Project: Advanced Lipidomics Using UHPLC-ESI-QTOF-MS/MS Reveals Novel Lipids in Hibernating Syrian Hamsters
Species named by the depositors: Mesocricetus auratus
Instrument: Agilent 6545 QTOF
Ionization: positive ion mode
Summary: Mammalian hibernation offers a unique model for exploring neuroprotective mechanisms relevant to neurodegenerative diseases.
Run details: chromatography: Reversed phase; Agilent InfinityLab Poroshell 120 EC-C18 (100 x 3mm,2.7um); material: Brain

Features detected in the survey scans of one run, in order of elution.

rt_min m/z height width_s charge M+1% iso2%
14.29 831.683 1.1e3 7 - - -
14.29 295.011 1.0e3 38 - - -
14.29 841.725 4.7e2 13 - - -
14.30 836.769 8.9e2 13 - - -
14.30 822.838 5.4e2 8 - - -
14.30 327.001 5.1e2 48 - - -
14.31 877.796 2.2e3 14 - - -
14.31 401.348 4.6e2 9 - - -
14.31 815.709 1.1e3 11 1 57 -
14.32 556.442 1.3e3 108 - - -
14.32 832.686 6.8e2 9 - - -
14.32 479.404 5.0e2 33 - - -
14.33 903.812 1.4e3 13 - - -
14.33 878.800 1.3e3 15 - - -
14.33 185.013 1.0e3 65 - - -
14.34 159.000 6.3e2 29 - - -
14.35 541.451 5.1e2 24 - - -
14.36 128.125 6.3e2 24 - - -
14.36 862.784 4.7e2 15 - - -
14.37 904.815 8.2e2 14 1 45 -
14.38 131.162 6.3e2 6 - - -
14.38 996.862 6.7e2 10 - - -
14.41 995.859 8.8e2 10 - - -
14.41 124.112 2.0e3 360 - - -
14.41 234.185 5.6e2 35 - - -
14.41 377.330 4.9e2 19 - - -
14.42 665.460 4.8e2 48 - - -
14.42 196.181 4.6e2 16 - - -
14.43 172.115 5.3e2 6 - - -
14.44 118.123 4.9e2 46 - - -
14.45 142.141 5.5e2 3 - - -
14.46 104.107 4.5e2 9 - - -
14.46 244.955 4.9e2 6 - - -
14.51 169.170 6.2e2 36 - - -
14.51 429.376 4.7e2 14 - - -
14.53 351.001 5.9e2 47 - - -
14.53 242.007 5.7e2 4 - - -
14.54 902.817 1.4e3 7 - - -
14.54 907.772 7.1e2 8 - - -
14.55 876.801 1.3e3 9 - - -
